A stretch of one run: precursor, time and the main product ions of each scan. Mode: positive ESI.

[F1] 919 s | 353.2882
103.0759 | 100 / 351.2921 | 14 / 171.1184 | 11 / 235.1322 | 11 / 315.2696 | 11 /
286.8773 | 11 / 137.1237 | 11 / 187.1175 | 11 / 236.1323 | 10 / 91.0531 | 10 /
149.0960 | 10 / 215.1728 | 10 / 231.2182 | 10 / 288.1544 | 10 / 151.0915 | 10 /
351.2594 | 9 / 123.0815 | 9 / 145.1301 | 9 / 153.0302 | 9 / 350.8951 | 9 /
113.0942 | 8 / 136.9965 | 8 / 208.1045 | 8 / 270.9438 | 8 / 296.8938 | 8 /
317.2951 | 8 / 275.2343 | 8 / 293.2545 | 8

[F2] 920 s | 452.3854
239.1513 | 100 / 407.3342 | 80 / 151.0915 | 33 / 173.0796 | 28 / 243.2343 | 28 /
177.1013 | 28 / 273.1633 | 25 / 435.3630 | 25 / 450.3626 | 25 / 128.0732 | 23 /
406.3206 | 23 / 238.1998 | 22 / 450.3167 | 22 / 192.1345 | 21 / 300.2956 | 21 /
133.0883 | 20 / 217.1038 | 20 / 308.8391 | 20 / 434.4010 | 20 / 169.1716 | 20 /
257.2401 | 20 / 271.2639 | 20 / 281.0500 | 20 / 289.2469 | 20 / 389.0067 | 20 /
155.1776 | 19 / 353.2677 | 19 / 118.9524 | 18

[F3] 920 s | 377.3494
375.2502 | 100 / 195.1211 | 57 / 297.2391 | 46 / 267.2133 | 44 / 279.0960 | 39 /
89.0578 | 38 / 281.2476 | 35 / 375.2722 | 35 / 226.0771 | 28 / 309.0732 | 27 /
331.2206 | 27 / 343.2975 | 27 / 251.0973 | 26 / 134.0879 | 25 / 359.0892 | 25 /
103.0768 | 25 / 341.0746 | 24 / 103.0410 | 23 / 151.0934 | 23 / 175.0983 | 23 /
269.1502 | 23 / 334.0041 | 23 / 341.1085 | 23 / 362.2552 | 23 / 155.0746 | 22 /
185.0793 | 22 / 336.1618 | 22 / 133.0865 | 21

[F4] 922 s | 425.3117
149.0273 | 100 / 177.1053 | 79 / 213.2232 | 79 / 385.1714 | 77 / 281.1516 | 64 /
133.0859 | 60 / 407.3305 | 60 / 409.3461 | 59 / 142.9805 | 55 / 149.0362 | 51 /
197.8439 | 51 / 315.1260 | 51 / 389.3071 | 49 / 240.1458 | 47 / 96.0979 | 45 /
211.1164 | 45 / 239.1671 | 44 / 141.0685 | 42 / 174.1031 | 42 / 360.7893 | 42 /
385.8008 | 42 / 123.1137 | 41 / 341.1311 | 41 / 387.0948 | 41 / 127.1101 | 40 /
229.0816 | 40 / 337.1702 | 40 / 225.8838 | 38

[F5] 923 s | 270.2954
158.1549 | 100 / 136.0613 | 11 / 196.9642 | 10 / 159.1603 | 8 / 101.9438 | 5 /
189.0847 | 5 / 163.1122 | 5 / 204.9980 | 5 / 129.0644 | 4 / 230.9715 | 4 /
92.9118 | 4 / 173.0704 | 4 / 187.1091 | 4 / 193.1628 | 4 / 224.1661 | 4 /
98.9856 | 4 / 170.1107 | 4 / 229.1465 | 4 / 233.1589 | 4 / 183.1703 | 4 /
250.9955 | 4 / 111.1168 | 3 / 199.1833 | 3 / 255.1133 | 3 / 217.1038 | 3 /
137.0628 | 3 / 198.1325 | 3 / 266.0625 | 3

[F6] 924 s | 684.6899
282.2779 | 100 / 225.0453 | 94 / 359.0270 | 85 / 429.0850 | 53 / 239.0959 | 51 /
285.0075 | 49 / 355.0689 | 43 / 310.3082 | 42 / 684.6895 | 36 / 310.3187 | 35 /
300.2878 | 35 / 666.6414 | 33 / 667.6602 | 30 / 299.0623 | 29 / 667.6440 | 27 /
667.6221 | 22 / 167.0560 | 21 / 264.2755 | 21 / 361.0269 | 21 / 360.0524 | 17 /
419.0017 | 17 / 667.5392 | 16 / 293.2859 | 16 / 430.0790 | 15 / 240.0874 | 15 /
299.0951 | 15 / 87.0411 | 14 / 344.9622 | 14

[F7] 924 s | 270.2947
158.1556 | 100 / 196.9639 | 15 / 107.0892 | 8 / 109.0673 | 8 / 114.9840 | 7 /
124.1401 | 7 / 135.0184 | 7 / 201.8866 | 7 / 238.0841 | 7 / 133.1095 | 7 /
254.2070 | 6 / 141.0704 | 6 / 251.9787 | 6 / 151.1104 | 6 / 199.1833 | 6 /
226.9526 | 6 / 253.1147 | 6 / 255.1060 | 6 / 268.2092 | 5 / 268.1215 | 5 /
177.1094 | 5 / 241.9879 | 5 / 220.9984 | 4 / 255.1622 | 4 / 203.9385 | 4 /
143.0793 | 3 / 158.1782 | 3 / 210.8563 | 3

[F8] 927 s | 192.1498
133.0653 | 100 / 135.0433 | 90 / 105.0701 | 59 / 107.0503 | 29 / 103.0538 | 12 /
89.0399 | 9 / 77.0398 | 8 / 105.0851 | 8 / 107.0609 | 7 / 108.9050 | 6 /
118.0592 | 6 / 187.9602 | 5 / 108.0529 | 5 / 106.0750 | 5 / 190.1577 | 5 /
95.0578 | 4 / 133.0265 | 4 / 121.0907 | 4 / 134.0685 | 4 / 90.0466 | 4 /
122.0375 | 4 / 131.9288 | 4 / 160.0571 | 4 / 175.0922 | 4 / 95.0473 | 3 /
134.8673 | 3 / 135.0078 | 2 / 79.0493 | 2

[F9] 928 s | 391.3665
149.0249 | 100 / 195.1232 | 70 / 150.0249 | 27 / 133.0893 | 23 / 149.0401 | 19 /
269.2406 | 16 / 225.2194 | 15 / 121.0323 | 14 / 167.0359 | 13 / 389.2675 | 12 /
219.1657 | 11 / 177.1420 | 9 / 117.0550 | 9 / 182.0636 | 9 / 91.0575 | 8 /
232.1199 | 8 / 342.0988 | 8 / 177.1135 | 8 / 242.8698 | 8 / 298.2802 | 8 /
311.1138 | 8 / 89.0572 | 8 / 123.0798 | 8 / 182.0181 | 8 / 250.1691 | 8 /
79.0575 | 8 / 174.9788 | 8 / 188.0967 | 8

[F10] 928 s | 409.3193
195.1236 | 100 / 133.0870 | 17 / 89.0589 | 13 / 196.1275 | 8 / 177.1106 | 7 /
151.0987 | 5 / 197.1292 | 4 / 195.1454 | 3 / 107.0673 | 2 / 195.1582 | 2 /
407.2783 | 2 / 107.0756 | 1 / 195.1680 | 1 / 93.0698 | 1 / 341.0604 | 1 /
90.0640 | 1 / 253.1903 | 1 / 131.0879 | 1 / 284.1691 | 1 / 323.1904 | 1 /
343.8678 | 1

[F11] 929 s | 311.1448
309.1344 | 100 / 142.9404 | 65 / 142.9530 | 38 / 239.1513 | 34 / 132.0818 | 19 /
90.9086 | 18 / 160.9473 | 18 / 295.0240 | 18 / 251.0901 | 18 / 288.0219 | 18 /
207.2111 | 17 / 215.1503 | 17 / 228.2321 | 17 / 203.0846 | 16 / 229.9049 | 16 /
195.1230 | 16 / 222.0488 | 16 / 185.0126 | 14 / 253.2487 | 14 / 215.1997 | 14 /
107.0844 | 13 / 256.1266 | 13 / 87.0433 | 12 / 119.0492 | 12 / 261.1365 | 12 /
250.1425 | 11 / 277.7288 | 11 / 296.0767 | 10

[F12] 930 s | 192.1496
105.0704 | 100 / 135.0425 | 69 / 133.0648 | 64 / 108.9062 | 48 / 103.0511 | 20 /
135.0558 | 17 / 89.0601 | 13 / 105.0852 | 13 / 107.0511 | 13 / 135.0682 | 12 /
134.0755 | 12 / 94.0441 | 10 / 108.0497 | 10 / 136.0467 | 10 / 106.0745 | 10 /
135.0914 | 10 / 79.0547 | 7 / 104.0567 | 7 / 149.9328 | 7 / 106.0824 | 6 /
144.0809 | 6 / 89.0384 | 6 / 169.9330 | 5 / 189.0132 | 4 / 133.1130 | 4 /
165.0201 | 4 / 132.9364 | 4

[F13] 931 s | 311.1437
142.9391 | 100 / 309.1310 | 54 / 311.1404 | 30 / 261.9014 | 20 / 163.1396 | 20 /
173.1913 | 20 / 203.9363 | 19 / 115.9496 | 18 / 207.2045 | 18 / 141.0922 | 17 /
124.1213 | 17 / 146.9097 | 16 / 165.0731 | 16 / 252.1342 | 16 / 195.1722 | 16 /
197.0760 | 16 / 270.2816 | 16 / 81.0696 | 15 / 173.0322 | 15 / 309.1835 | 15 /
97.0638 | 14 / 102.0644 | 14 / 124.9584 | 14 / 309.2535 | 14 / 149.0456 | 14 /
265.0497 | 14 / 275.1251 | 14 / 291.1218 | 14

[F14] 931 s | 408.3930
195.1230 | 100 / 133.0857 | 16 / 196.1268 | 10 / 89.0605 | 7 / 250.1775 | 4 /
281.1554 | 4 / 177.1172 | 3 / 151.0965 | 3 / 265.1584 | 3 / 134.0889 | 3 /
195.1542 | 2 / 133.1135 | 2 / 362.1390 | 2 / 363.3136 | 2 / 391.3441 | 2 /
197.1298 | 2 / 242.0848 | 2 / 89.0731 | 2 / 226.8695 | 1 / 107.0670 | 1 /
373.1483 | 1 / 213.1253 | 1 / 311.1314 | 1 / 149.0512 | 1 / 345.0213 | 1 /
240.2408 | 1 / 406.3607 | 1 / 226.8950 | 1

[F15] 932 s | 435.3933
193.0133 | 100 / 305.1371 | 78 / 165.0223 | 24 / 211.0237 | 20 / 305.1605 | 14 /
239.1451 | 14 / 89.0557 | 13 / 194.0295 | 13 / 323.1436 | 12 / 306.1386 | 11 /
365.1986 | 10 / 195.1230 | 9 / 399.1167 | 9 / 306.1532 | 9 / 305.1912 | 9 /
165.0043 | 7 / 149.0250 | 7 / 215.1279 | 6 / 233.2080 | 6 / 417.3270 | 6 /
87.0619 | 6 / 212.0271 | 6 / 269.9444 | 6 / 98.9901 | 6 / 138.0899 | 6 /
240.0984 | 6 / 133.0371 | 6 / 221.9986 | 6

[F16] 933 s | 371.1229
369.4310 | 100 / 368.4261 | 81 / 369.2903 | 62 / 268.9801 | 35 / 285.0099 | 20 /
266.9963 | 19 / 227.1244 | 18 / 368.4543 | 18 / 327.0706 | 14 / 369.3140 | 13 /
286.0159 | 12 / 356.0714 | 11 / 325.3295 | 10 / 369.3640 | 10 / 107.0701 | 9 /
214.1859 | 9 / 368.3222 | 9 / 129.0557 | 9 / 309.1943 | 9 / 269.9872 | 8 /
284.8688 | 8 / 303.0209 | 8 / 161.0833 | 8 / 274.1915 | 8 / 89.0658 | 8 /
121.0654 | 8 / 149.0437 | 8 / 211.2121 | 8

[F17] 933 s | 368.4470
355.0752 | 100 / 285.0122 | 96 / 268.9831 | 72 / 311.1254 | 54 / 326.8887 | 47 /
253.9020 | 46 / 188.1219 | 45 / 184.0872 | 44 / 132.0079 | 42 / 261.0771 | 42 /
203.0519 | 41 / 355.1491 | 41 / 299.2566 | 40 / 306.1360 | 40 / 133.0830 | 39 /
210.2232 | 39 / 239.1505 | 38 / 366.3399 | 38 / 289.2859 | 36 / 309.2670 | 36 /
160.1230 | 35 / 198.1649 | 35 / 223.1108 | 35 / 268.9594 | 35 / 299.1560 | 34 /
165.0928 | 33 / 245.2182 | 33 / 269.1728 | 33

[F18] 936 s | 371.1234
369.4339 | 100 / 368.4206 | 56 / 369.3039 | 54 / 285.0105 | 53 / 355.0730 | 35 /
227.1307 | 32 / 369.2864 | 24 / 239.1478 | 23 / 266.9985 | 21 / 357.0722 | 20 /
101.0593 | 19 / 310.0018 | 18 / 303.0224 | 17 / 287.0131 | 15 / 285.0988 | 15 /
291.9949 | 14 / 85.1061 | 14 / 369.2686 | 13 / 316.1183 | 13 / 201.1217 | 12 /
130.0680 | 11 / 191.1787 | 11 / 201.1065 | 11 / 205.0988 | 11 / 328.0854 | 10 /
151.0219 | 10 / 268.2594 | 10 / 283.0605 | 10

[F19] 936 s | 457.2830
345.1328 | 100 / 423.1276 | 70 / 455.3754 | 51 / 455.2779 | 35 / 399.0901 | 33 /
423.1620 | 33 / 424.1281 | 33 / 138.0941 | 30 / 151.1461 | 25 / 235.0186 | 23 /
243.1967 | 23 / 127.0739 | 21 / 417.1519 | 21 / 101.9654 | 20 / 223.0765 | 20 /
201.0717 | 20 / 413.0723 | 20 / 429.1239 | 20 / 133.0847 | 18 / 177.1135 | 18 /
305.1671 | 18 / 371.2995 | 18 / 440.3719 | 18 / 150.0790 | 18 / 153.1078 | 18 /
166.9845 | 18 / 214.1456 | 18 / 402.1103 | 18

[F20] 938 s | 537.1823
327.1967 | 100 / 523.4288 | 77 / 479.2395 | 65 / 535.3089 | 52 / 300.0663 | 37 /
535.2887 | 34 / 503.1060 | 32 / 225.0487 | 32 / 480.2490 | 31 / 299.0619 | 31 /
471.3140 | 28 / 284.3317 | 25 / 301.0548 | 23 / 133.0860 | 23 / 257.2278 | 22 /
504.1522 | 21 / 371.0950 | 18 / 283.0374 | 18 / 239.0488 | 17 / 357.1801 | 17 /
167.0537 | 17 / 211.1320 | 17 / 177.0361 | 16 / 182.1173 | 16 / 198.9846 | 16 /
89.0572 | 16 / 101.0724 | 16 / 254.1729 | 16

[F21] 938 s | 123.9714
122.0947 | 100 / 121.9638 | 66 / 106.0651 | 35 / 100.9508 | 32 / 122.0714 | 30 /
88.9547 | 29 / 106.0540 | 27 / 78.0399 | 22 / 95.0608 | 18 / 109.0737 | 16 /
121.9817 | 14

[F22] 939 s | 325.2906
279.0902 | 100 / 133.0989 | 60 / 117.0732 | 58 / 150.0396 | 58 / 194.0639 | 58 /
235.1852 | 58 / 123.0798 | 56 / 216.9775 | 56 / 219.0592 | 56 / 222.1013 | 53 /
275.2648 | 53 / 298.1719 | 53 / 119.0877 | 51 / 201.1673 | 49 / 280.2038 | 49 /
151.0407 | 45 / 203.2156 | 42 / 147.1176 | 40 / 196.1122 | 40 / 285.8463 | 40 /
190.1366 | 38 / 294.2173 | 38 / 219.0978 | 36 / 235.8830 | 36 / 278.2239 | 36 /
305.3116 | 36 / 303.0449 | 35 / 323.2317 | 33

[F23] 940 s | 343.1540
327.0493 | 100 / 144.0698 | 71 / 170.0747 | 67 / 240.2351 | 67 / 130.0698 | 65 /
277.0506 | 63 / 341.2584 | 63 / 185.1230 | 62 / 195.1958 | 62 / 132.9594 | 60 /
257.1370 | 60 / 328.0744 | 60 / 106.1155 | 56 / 289.1948 | 56 / 157.9954 | 54 /
129.0574 | 52 / 212.0405 | 52 / 219.1771 | 52 / 263.1590 | 52 / 300.2744 | 52 /
341.2188 | 52 / 101.0600 | 50 / 162.9050 | 50 / 229.1187 | 50 / 237.1543 | 50 /
341.4167 | 50 / 118.0475 | 48 / 133.0900 | 48

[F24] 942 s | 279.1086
149.0240 | 100 / 219.0575 | 53 / 201.0482 | 52 / 121.0318 | 18 / 220.0665 | 14 /
171.0351 | 12 / 277.2537 | 10 / 183.0391 | 9 / 202.0551 | 9 / 111.0394 | 9 /
173.0523 | 8 / 151.0284 | 7 / 202.0650 | 7 / 98.0420 | 6 / 277.1219 | 6 /
129.0713 | 5 / 220.1254 | 5 / 189.1268 | 5 / 150.0359 | 5 / 165.9850 | 5 /
197.1104 | 5 / 219.0978 | 5 / 198.8723 | 5 / 177.9763 | 5 / 234.1183 | 5 /
77.0384 | 5 / 173.0724 | 5 / 219.0071 | 4

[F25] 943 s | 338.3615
97.1019 | 100 / 198.1912 | 55 / 303.3114 | 55 / 94.0768 | 48 / 125.1296 | 47 /
150.1390 | 43 / 169.1915 | 43 / 111.0781 | 41 / 233.1215 | 41 / 238.2211 | 40 /
277.1857 | 40 / 113.1024 | 39 / 128.1044 | 39 / 154.0488 | 39 / 181.1229 | 39 /
193.1565 | 39 / 93.0728 | 37 / 112.1001 | 37 / 140.0703 | 37 / 156.1421 | 37 /
170.1566 | 37 / 220.2186 | 37 / 242.0855 | 37 / 158.1128 | 36 / 181.1621 | 36 /
233.8771 | 36 / 157.1230 | 35 / 303.2981 | 35

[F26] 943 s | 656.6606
638.6094 | 100 / 282.2821 | 72 / 264.2698 | 59 / 639.6050 | 33 / 639.6285 | 33 /
620.5932 | 31 / 282.2678 | 25 / 638.6626 | 22 / 300.2819 | 22 / 301.2912 | 21 /
254.2827 | 19 / 265.2541 | 18 / 310.3232 | 17 / 283.2836 | 16 / 235.1313 | 14 /
325.2771 | 14 / 409.1180 | 14 / 398.3954 | 13 / 93.0728 | 13 / 213.0649 | 13 /
165.0102 | 13 / 283.9885 | 13 / 511.3236 | 13 / 291.0566 | 12 / 293.2859 | 12 /
565.3078 | 12 / 207.2221 | 12 / 311.3083 | 12

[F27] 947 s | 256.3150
144.1753 | 100 / 91.0546 | 45 / 240.1158 | 34 / 224.1180 | 30 / 148.0139 | 26 /
82.0817 | 25 / 133.1042 | 25 / 213.0980 | 25 / 237.1496 | 24 / 89.0673 | 23 /
145.0582 | 23 / 232.0243 | 23 / 107.0226 | 22 / 140.0667 | 22 / 221.1191 | 22 /
225.1321 | 22 / 212.0985 | 21 / 177.1156 | 20 / 81.0834 | 20 / 85.0638 | 20 /
143.0812 | 20 / 90.9758 | 19 / 143.9890 | 19 / 226.1807 | 19 / 239.0819 | 19 /
254.1753 | 19 / 175.0861 | 18 / 229.0863 | 18

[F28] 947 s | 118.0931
86.1024 | 100 / 101.1185 | 27 / 102.0938 | 23 / 91.0575 | 16 / 108.9842 | 9 /
107.9193 | 5

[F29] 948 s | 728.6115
276.2696 | 100 / 710.5654 | 96 / 548.5079 | 38 / 711.5540 | 36 / 277.2715 | 25 /
549.5087 | 24 / 272.2537 | 24 / 530.4976 | 19 / 368.3186 | 17 / 259.2422 | 16 /
294.2762 | 10 / 712.5712 | 9 / 276.3033 | 7 / 309.1244 | 6 / 530.5300 | 6 /
711.6157 | 6 / 533.5160 | 6 / 111.1141 | 6 / 369.3080 | 5 / 107.0865 | 5 /
140.0715 | 5 / 163.1454 | 5 / 278.2737 | 5 / 96.0834 | 4 / 338.3080 | 4 /
261.2206 | 4 / 530.5731 | 4 / 109.0961 | 4

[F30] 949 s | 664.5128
87.0415 | 100 / 175.1335 | 99 / 349.2571 | 80 / 313.7297 | 79 / 233.1753 | 78 /
337.2173 | 50 / 435.2921 | 44 / 279.1842 | 40 / 115.0767 | 40 / 284.7082 | 38 /
204.1392 | 35 / 528.3769 | 34 / 515.1323 | 32 / 496.2615 | 30 / 662.4363 | 29 /
412.3139 | 28 / 493.3301 | 28 / 175.1145 | 26 / 203.1318 | 26 / 253.1854 | 25 /
367.2488 | 25 / 256.1879 | 25 / 551.3890 | 25 / 328.7457 | 24 / 370.3444 | 24 /
242.1856 | 23 / 440.1535 | 23 / 97.0653 | 23

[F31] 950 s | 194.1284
135.0447 | 100 / 133.0636 | 64 / 105.0689 | 44 / 107.0514 | 40 / 103.0543 | 26 /
90.0456 | 22 / 105.0778 | 16 / 192.1360 | 16 / 134.0690 | 14 / 136.0467 | 14 /
135.0647 | 13 / 89.0355 | 8 / 136.0592 | 8 / 77.0411 | 8 / 153.0567 | 8 /
178.0499 | 8 / 95.0444 | 7 / 166.0245 | 7 / 168.9686 | 7 / 106.0730 | 7 /
136.0896 | 7 / 79.0534 | 6 / 132.8570 | 6 / 94.0857 | 6 / 108.9059 | 6 /
92.9060 | 6 / 91.0561 | 5 / 135.1590 | 4

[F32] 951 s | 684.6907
282.2825 | 100 / 429.0888 | 55 / 359.0278 | 47 / 285.0110 | 43 / 225.0465 | 42 /
430.0872 | 39 / 666.6321 | 33 / 355.0758 | 32 / 310.3109 | 29 / 264.2744 | 28 /
360.0326 | 23 / 283.2799 | 19 / 269.1761 | 19 / 361.0198 | 19 / 667.6353 | 19 /
531.4112 | 18 / 342.9957 | 17 / 225.0350 | 17 / 229.1453 | 17 / 359.0785 | 16 /
292.3029 | 16 / 356.0753 | 15 / 429.0637 | 15 / 243.0509 | 15 / 648.6190 | 15 /
227.1187 | 14 / 293.2827 | 14 / 286.0081 | 13

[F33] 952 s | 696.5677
309.2791 | 100 / 310.2838 | 17 / 679.4989 | 10 / 310.3091 | 6 / 680.5065 | 5 /
311.2922 | 5 / 89.0588 | 5 / 87.0452 | 4 / 175.1337 | 4 / 133.0867 | 3 /
309.2536 | 3 / 335.3084 | 3 / 250.1771 | 2 / 694.5898 | 2 / 398.3328 | 2 /
679.6074 | 2 / 309.3815 | 2 / 177.1115 | 2 / 300.2612 | 2 / 679.9421 | 2 /
285.2075 | 2 / 438.8024 | 2 / 262.1939 | 2 / 283.2898 | 2 / 310.3313 | 2 /
389.2997 | 2 / 328.3157 | 1 / 681.5140 | 1

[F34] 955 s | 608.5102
309.2793 | 100 / 355.0693 | 19 / 310.2836 | 15 / 299.0591 | 12 / 239.0970 | 11 /
591.4485 | 11 / 285.0106 | 8 / 167.0551 | 7 / 133.0841 | 4 / 356.0758 | 4 /
311.2843 | 4 / 355.0949 | 4 / 577.1260 | 3 / 418.9939 | 3 / 300.0620 | 3 /
592.4473 | 3 / 240.0984 | 3 / 439.0879 | 3 / 592.4645 | 3 / 489.0615 | 2 /
303.0139 | 2 / 415.0357 | 2 / 373.0733 | 2 / 287.0164 | 2 / 344.9750 | 2 /
310.3152 | 2 / 443.0447 | 2 / 357.0558 | 2

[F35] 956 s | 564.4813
309.2784 | 100 / 310.2834 | 20 / 547.4269 | 18 / 309.2999 | 7 / 547.4007 | 6 /
311.2819 | 5 / 177.1095 | 4 / 209.1083 | 4 / 309.3236 | 3 / 359.1177 | 3 /
545.3163 | 3 / 523.3964 | 3 / 185.1210 | 3 / 267.2474 | 2 / 381.3085 | 2 /
546.2677 | 2 / 299.3504 | 2 / 108.0927 | 2 / 222.9073 | 2 / 337.2911 | 2 /
520.2167 | 2 / 238.1195 | 2 / 298.3464 | 2 / 309.2293 | 2 / 337.0634 | 2 /
373.1573 | 2 / 443.0584 | 2 / 549.4100 | 2

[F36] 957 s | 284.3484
233.8989 | 100 / 140.1410 | 71 / 132.9753 | 67 / 133.0212 | 63 / 149.0961 | 63 /
191.0517 | 63 / 144.0790 | 59 / 223.1154 | 57 / 247.1493 | 57 / 251.1071 | 57 /
258.8828 | 57 / 231.9171 | 55 / 281.2118 | 55 / 148.9671 | 53 / 239.1387 | 53 /
159.0130 | 51 / 195.1765 | 51 / 225.0793 | 51 / 272.9078 | 51 / 139.0702 | 49 /
199.0883 | 49 / 254.9007 | 47 / 266.0875 | 47 / 228.8917 | 45 / 194.1023 | 43 /
95.0862 | 41 / 173.0503 | 37 / 238.8831 | 37

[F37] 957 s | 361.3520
91.0561 | 100 / 199.1255 | 84 / 313.0394 | 82 / 193.9893 | 76 / 154.9927 | 65 /
195.1209 | 65 / 355.9747 | 63 / 152.0641 | 61 / 181.0240 | 61 / 341.0718 | 61 /
95.0847 | 59 / 291.9322 | 59 / 327.0659 | 59 / 339.0900 | 55 / 105.0350 | 53 /
320.1429 | 51 / 321.8351 | 51 / 125.1091 | 49 / 137.1309 | 49 / 235.0303 | 49 /
261.2429 | 49 / 281.2734 | 49 / 308.0165 | 49 / 359.2430 | 49 / 72.9425 | 47 /
158.9667 | 47 / 206.0712 | 47 / 219.0706 | 47

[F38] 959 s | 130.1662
88.1121 | 100 / 121.9648 | 27 / 102.9478 | 25 / 108.9155 | 17 / 121.9834 | 14

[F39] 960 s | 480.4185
283.1755 | 100 / 465.3854 | 40 / 393.1194 | 28 / 343.1371 | 28 / 436.3718 | 27 /
239.1443 | 26 / 343.1510 | 25 / 285.2824 | 24 / 267.1448 | 20 / 435.3817 | 20 /
149.0213 | 20 / 444.3482 | 20 / 306.2923 | 18 / 343.1075 | 18 / 453.1102 | 18 /
133.0865 | 18 / 218.8509 | 18 / 272.9913 | 18 / 372.8528 | 18 / 224.0035 | 17 /
242.2142 | 17 / 281.2400 | 17 / 417.1082 | 17 / 121.1092 | 16 / 123.0577 | 16 /
172.0850 | 16 / 367.1843 | 16 / 434.7617 | 16

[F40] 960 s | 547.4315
193.0134 | 100 / 305.1388 | 96 / 323.1493 | 38 / 211.0218 | 26 / 306.1458 | 14 /
305.1841 | 10 / 165.0161 | 7 / 193.0360 | 7 / 194.0154 | 7 / 337.1646 | 7 /
529.3660 | 7 / 175.1327 | 7 / 324.1443 | 6 / 324.1553 | 5 / 346.1660 | 5 /
309.2823 | 5 / 113.1310 | 4 / 298.8162 | 4 / 87.0440 | 4 / 381.0677 | 4 /
166.1409 | 4 / 306.1670 | 3 / 413.2686 | 3 / 416.1007 | 3 / 298.3459 | 3 /
260.1726 | 3 / 343.1316 | 3 / 341.0859 | 3

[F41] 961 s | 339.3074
257.1110 | 100 / 133.1060 | 69 / 149.9647 | 69 / 251.2332 | 69 / 124.9208 | 67 /
193.1991 | 65 / 198.0486 | 65 / 270.0904 | 63 / 107.0844 | 59 / 312.7983 | 59 /
337.1674 | 59 / 168.9288 | 57 / 205.1866 | 57 / 175.0780 | 55 / 336.0356 | 55 /
272.8927 | 53 / 277.2902 | 53 / 283.1481 | 53 / 307.1949 | 53 / 316.1265 | 53 /
295.1398 | 51 / 247.2384 | 49 / 133.0618 | 47 / 136.0682 | 47 / 151.0332 | 47 /
165.0673 | 45 / 257.1886 | 45 / 153.0226 | 43

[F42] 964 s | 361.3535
327.0476 | 100 / 91.0536 | 56 / 149.0811 | 50 / 195.0418 | 47 / 150.0584 | 42 /
195.1295 | 40 / 238.0109 | 39 / 251.0489 | 39 / 257.1174 | 39 / 313.0367 | 39 /
176.1492 | 37 / 252.0468 | 37 / 278.9701 | 37 / 323.2070 | 37 / 149.0251 | 36 /
172.1373 | 36 / 179.1444 | 36 / 105.0350 | 35 / 152.0339 | 35 / 190.9036 | 35 /
132.9894 | 33 / 359.2576 | 33 / 114.0911 | 32 / 121.9834 | 32 / 299.0581 | 32 /
327.8970 | 31 / 335.0878 | 31 / 105.0679 | 29

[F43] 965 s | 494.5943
270.3160 | 100 / 359.1127 | 27 / 283.1685 | 19 / 453.3351 | 17 / 477.8102 | 14 /
251.0410 | 13 / 268.3065 | 12 / 401.3740 | 10 / 212.9823 | 10 / 338.0872 | 10 /
107.0908 | 9 / 298.3464 | 9 / 265.1295 | 9 / 453.2927 | 9 / 250.9422 | 9 /
379.9091 | 9 / 242.2857 | 8 / 270.3370 | 8 / 283.2229 | 8 / 289.8721 | 8 /
351.1361 | 8 / 421.1856 | 8 / 430.1362 | 8 / 448.2063 | 8 / 478.5553 | 8 /
271.3094 | 8 / 349.8092 | 8 / 450.8710 | 8

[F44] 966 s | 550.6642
193.0132 | 100 / 298.3488 | 90 / 306.1419 | 78 / 305.1413 | 60 / 323.1431 | 38 /
297.2729 | 38 / 307.1377 | 36 / 194.0183 | 33 / 324.1539 | 24 / 305.1258 | 19 /
211.0243 | 18 / 325.1529 | 16 / 298.3737 | 15 / 297.2885 | 15 / 299.3482 | 15 /
385.0780 | 14 / 531.3562 | 13 / 493.3254 | 13 / 548.3986 | 13 / 108.0545 | 13 /
323.1701 | 12 / 87.0434 | 12 / 383.2115 | 12 / 279.1158 | 12 / 101.0670 | 11 /
203.1423 | 11 / 412.0867 | 11 / 195.1231 | 11

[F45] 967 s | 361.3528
359.1272 | 100 / 195.0611 | 79 / 111.0443 | 71 / 111.1169 | 62 / 203.1436 | 62 /
87.0419 | 58 / 118.0941 | 58 / 245.1032 | 56 / 91.0532 | 54 / 158.0993 | 54 /
187.1489 | 54 / 223.0674 | 54 / 301.1319 | 54 / 90.9831 | 52 / 108.0545 | 52 /
151.0934 | 52 / 196.9149 | 52 / 199.1315 | 52 / 328.0495 | 52 / 163.1239 | 50 /
195.0418 | 50 / 223.1177 | 50 / 276.9003 | 50 / 139.0558 | 48 / 165.1125 | 48 /
313.0312 | 48 / 359.2169 | 48 / 261.9312 | 46

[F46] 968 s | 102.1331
100.0760 | 100 / 100.0837 | 94 / 86.0607 | 81

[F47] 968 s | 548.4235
305.1391 | 100 / 193.0129 | 72 / 306.1426 | 44 / 323.1506 | 33 / 298.3547 | 15 /
211.0243 | 11 / 276.2732 | 11 / 365.1967 | 11 / 87.0434 | 10 / 175.1361 | 8 /
306.1735 | 8 / 194.0116 | 8 / 117.0898 | 7 / 305.1657 | 7 / 337.2210 | 7 /
203.1325 | 7 / 115.0737 | 7 / 379.2825 | 7 / 101.0970 | 7 / 347.1602 | 7 /
234.0340 | 6 / 337.2374 | 6 / 99.0787 | 6 / 194.0439 | 6 / 510.3596 | 6 /
324.1434 | 6 / 87.0519 | 5 / 381.0656 | 5

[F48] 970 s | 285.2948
285.2928 | 100 / 156.0905 | 67 / 222.1241 | 63 / 242.2452 | 63 / 282.0673 | 63 /
247.8911 | 61 / 157.0847 | 59 / 240.2456 | 59 / 100.0745 | 57 / 133.0989 | 57 /
268.1968 | 57 / 85.0426 | 54 / 107.0860 | 54 / 225.1046 | 50 / 267.9060 | 50 /
226.1785 | 48 / 254.9081 | 48 / 251.9107 | 43 / 133.9816 | 41 / 155.0823 | 39 /
184.1662 | 39 / 205.0506 | 35 / 228.9056 | 33 / 212.1654 | 30 / 188.0361 | 28 /
240.2289 | 28 / 173.2135 | 26

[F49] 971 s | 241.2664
131.9751 | 100 / 196.1037 | 52 / 141.1395 | 49 / 226.0910 | 48 / 156.0981 | 45 /
194.9713 | 45 / 176.9954 | 42 / 189.0911 | 42 / 226.8950 | 42 / 171.1004 | 41 /
214.2106 | 41 / 223.1017 | 41 / 144.1103 | 39 / 173.9981 | 39 / 208.8870 | 39 /
167.1428 | 38 / 237.0365 | 38 / 171.0344 | 36 / 190.1599 | 35 / 133.9852 | 33 /
199.1164 | 30 / 147.9692 | 29 / 184.0976 | 26 / 226.0795 | 23 / 211.8088 | 20

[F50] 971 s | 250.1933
196.9641 | 100 / 241.9920 | 50 / 153.0681 | 38 / 81.0310 | 22 / 151.9848 | 21 /
196.0608 | 21 / 248.1443 | 20 / 101.0570 | 20 / 158.1090 | 18 / 175.1692 | 18 /
223.9875 | 18 / 107.0733 | 16 / 110.9717 | 16 / 118.0841 | 16 / 179.1362 | 16 /
248.2504 | 16 / 175.1449 | 15 / 101.0354 | 15 / 167.0953 | 14 / 248.2046 | 14 /
114.8888 | 14 / 186.0239 | 14 / 187.1489 | 14 / 80.9470 | 13 / 147.0563 | 13 /
165.0103 | 13 / 185.1626 | 13 / 192.1366 | 12

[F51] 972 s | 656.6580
282.2801 | 100 / 264.2671 | 56 / 638.6031 | 53 / 300.2912 | 45 / 638.6238 | 44 /
283.2784 | 26 / 283.2880 | 22 / 265.2478 | 21 / 265.2577 | 19 / 588.5056 | 19 /
270.2785 | 17 / 173.1194 | 17 / 282.3107 | 15 / 282.3029 | 13 / 356.3515 | 12 /
638.6564 | 12 / 639.6005 | 12 / 264.2944 | 12 / 301.2919 | 12 / 282.3154 | 10 /
639.6365 | 10 / 310.3085 | 10 / 602.5952 | 9 / 109.0990 | 9 / 254.2849 | 9 /
313.2726 | 9 / 639.6163 | 9 / 638.6744 | 8
